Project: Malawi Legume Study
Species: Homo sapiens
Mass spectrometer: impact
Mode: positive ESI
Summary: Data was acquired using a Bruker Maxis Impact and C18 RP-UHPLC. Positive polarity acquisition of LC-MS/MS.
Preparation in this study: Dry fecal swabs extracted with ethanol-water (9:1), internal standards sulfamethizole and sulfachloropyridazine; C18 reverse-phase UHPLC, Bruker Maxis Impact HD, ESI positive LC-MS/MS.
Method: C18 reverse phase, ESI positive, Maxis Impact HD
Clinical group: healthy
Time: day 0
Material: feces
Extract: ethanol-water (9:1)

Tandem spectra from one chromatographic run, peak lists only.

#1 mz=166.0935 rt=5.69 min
mz,intensity
74.931,7
84.959,29
124.087,76
125.065,6
125.083,13
125.985,5
126.949,9
133.034,13
145.016,7
148.088,18
150.063,11
153.036,10
166.094,100

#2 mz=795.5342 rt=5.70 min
mz,intensity
140.067,4
179.022,3
183.036,3
184.075,4
221.041,3
233.172,2
287.134,2
326.304,2
331.203,3
355.058,3
357.093,3
399.061,2
405.973,3
408.985,3
466.196,2
491.928,3
503.326,2
514.097,4
517.269,3
552.404,3
597.280,2
614.505,3
687.858,2
700.431,2
708.863,2
791.588,4
792.571,3
795.539,100

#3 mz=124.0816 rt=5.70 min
mz,intensity
84.052,65
84.078,68
98.009,100
102.970,65
107.063,65

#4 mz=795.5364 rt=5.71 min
mz,intensity
154.949,4
169.031,3
178.020,5
212.019,3
222.880,3
234.178,3
265.068,3
300.942,5
314.258,3
323.044,4
337.098,3
426.979,3
461.850,3
473.805,3
485.120,3
496.151,4
591.763,4
595.063,3
608.871,4
644.152,3
649.172,4
655.998,3
658.361,3
694.298,4
739.020,3
791.591,4
792.462,3
795.537,100

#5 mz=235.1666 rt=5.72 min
mz,intensity
91.054,9
105.030,12
115.997,9
116.062,10
133.964,9
136.077,9
152.939,7
159.000,6
179.104,13
180.844,5
190.110,5
214.908,5
230.860,7
231.982,5
235.170,100

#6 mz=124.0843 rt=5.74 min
mz,intensity
83.058,8
84.044,3
124.086,100

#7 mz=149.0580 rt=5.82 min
mz,intensity
105.034,14
108.070,5
149.058,100

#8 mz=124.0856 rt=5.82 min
mz,intensity
96.044,3
107.062,2
124.085,100

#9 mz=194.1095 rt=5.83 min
mz,intensity
89.054,59
135.041,81
135.086,57
136.046,65
136.089,100
136.930,54
141.055,84
150.102,68
175.089,59

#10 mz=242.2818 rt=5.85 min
mz,intensity
146.066,9
149.127,8
175.041,9
177.025,5
181.011,11
191.039,7
193.047,6
195.969,5
216.101,8
220.002,5
242.279,100

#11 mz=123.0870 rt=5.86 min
mz,intensity
83.059,42
107.059,29
119.950,26
123.087,100

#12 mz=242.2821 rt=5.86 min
mz,intensity
85.097,12
105.018,5
105.035,10
149.129,4
163.086,6
167.139,6
177.979,5
180.004,5
188.080,4
197.079,8
200.092,7
233.091,4
242.282,100

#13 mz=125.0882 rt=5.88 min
mz,intensity
83.061,26
84.959,100
102.969,66
108.040,19

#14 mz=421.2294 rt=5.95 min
mz,intensity
90.977,3
93.068,3
117.028,4
117.078,3
134.980,3
137.009,3
142.125,3
146.980,3
180.992,2
203.177,3
212.869,2
221.053,6
226.038,3
233.066,2
257.145,3
293.117,3
294.881,2
300.159,2
302.953,2
321.139,7
335.000,5
337.097,4
337.212,4
339.246,3
379.760,3
419.171,11
419.717,3
421.228,100

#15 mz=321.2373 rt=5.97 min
mz,intensity
83.083,3
97.101,6
111.118,5
126.135,4
136.016,5
147.110,4
149.126,3
163.080,6
201.014,3
209.110,5
216.003,3
235.163,4
235.250,7
249.101,3
251.947,3
254.984,3
281.094,4
281.248,10
319.163,10
321.238,100

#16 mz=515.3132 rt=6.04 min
mz,intensity
125.030,4
142.024,5
149.129,4
162.109,4
212.178,6
224.854,4
227.061,5
238.035,3
286.924,3
337.100,4
362.184,4
368.977,3
397.276,3
403.985,4
405.835,3
426.003,4
443.263,3
448.973,3
453.194,5
455.120,6
485.522,4
485.886,3
490.004,3
498.330,4
499.287,7
512.802,4
513.299,5
515.315,100

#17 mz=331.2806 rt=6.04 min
mz,intensity
88.077,7
95.083,8
140.032,8
149.020,4
149.058,100
154.022,6
239.228,11
284.943,5
285.857,5
286.080,5
293.103,7
312.316,12
314.125,7
314.278,4
329.186,5
331.282,8

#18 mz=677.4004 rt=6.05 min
mz,intensity
80.946,14
144.925,8
191.025,6
201.179,6
327.309,6
337.098,21
338.097,6
339.110,6
365.128,45
366.131,10
366.159,10
366.190,8
411.357,6
460.240,7
497.178,6
498.254,6
537.478,7
539.506,6
542.180,6
551.008,7
584.357,7
632.415,8
639.273,6
646.033,7
648.766,6
658.051,7
675.366,7
677.409,100

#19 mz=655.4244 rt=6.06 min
mz,intensity
87.032,8
87.048,17
215.162,15
222.054,7
246.108,7
296.132,10
326.269,9
336.966,7
337.102,74
338.036,6
338.064,9
338.107,100
339.113,34
348.171,7
355.928,7
370.797,7
372.201,9
387.018,8
394.998,7
435.075,7
440.156,9
476.853,7
584.779,7
596.128,6
613.064,8
623.399,7
624.102,7
637.127,10

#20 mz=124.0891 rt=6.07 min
mz,intensity
84.957,4
107.060,5
124.086,100

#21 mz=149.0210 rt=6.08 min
mz,intensity
93.033,11
95.054,15
105.033,36
143.995,18
149.021,100

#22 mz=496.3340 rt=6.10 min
mz,intensity
82.943,6
104.107,37
125.004,8
125.080,5
149.052,6
155.012,14
184.071,100
185.078,9
186.114,9
208.059,6
213.999,6
218.940,10
224.997,5
271.980,9
273.107,6
275.209,10
283.964,7
285.004,6
285.349,6
295.138,7
328.134,5
430.989,5
433.508,8
455.233,5
456.141,10
457.041,6
479.325,5
496.335,54

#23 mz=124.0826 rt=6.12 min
mz,intensity
84.054,3
96.056,2
124.087,100

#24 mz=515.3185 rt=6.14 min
mz,intensity
104.107,8
123.114,3
143.029,3
146.979,3
198.970,3
205.102,3
221.232,3
335.258,2
337.089,2
341.269,4
341.310,2
369.014,3
371.210,3
381.235,2
436.061,2
441.907,2
446.247,3
455.419,4
457.053,3
459.249,7
480.009,2
492.800,2
495.964,2
497.376,2
513.245,2
513.321,2
513.789,2
515.319,100

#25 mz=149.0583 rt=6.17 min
mz,intensity
102.022,4
105.033,45
109.079,3
123.963,4
149.059,100

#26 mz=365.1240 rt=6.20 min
mz,intensity
118.091,53
157.066,53
189.147,44
240.239,36
243.100,100
251.151,58
265.256,69
324.265,51
342.667,71
347.177,38
349.253,47
363.187,36
363.254,44

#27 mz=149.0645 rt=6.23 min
mz,intensity
88.950,27
95.050,22
105.035,100
130.010,32
132.029,30
142.987,33

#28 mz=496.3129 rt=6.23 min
mz,intensity
86.095,2
104.106,20
105.108,3
125.000,6
184.042,3
184.072,100
185.073,9
258.110,2
313.275,3
478.331,6
479.331,2

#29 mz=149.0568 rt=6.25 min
mz,intensity
89.013,4
105.033,18
130.085,6
149.059,100

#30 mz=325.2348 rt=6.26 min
mz,intensity
87.043,9
97.065,6
142.947,5
163.117,11
174.086,9
184.016,6
195.029,5
196.940,7
197.008,11
309.941,7
310.318,11
317.249,6
323.142,6
323.192,7
323.237,6
325.232,100
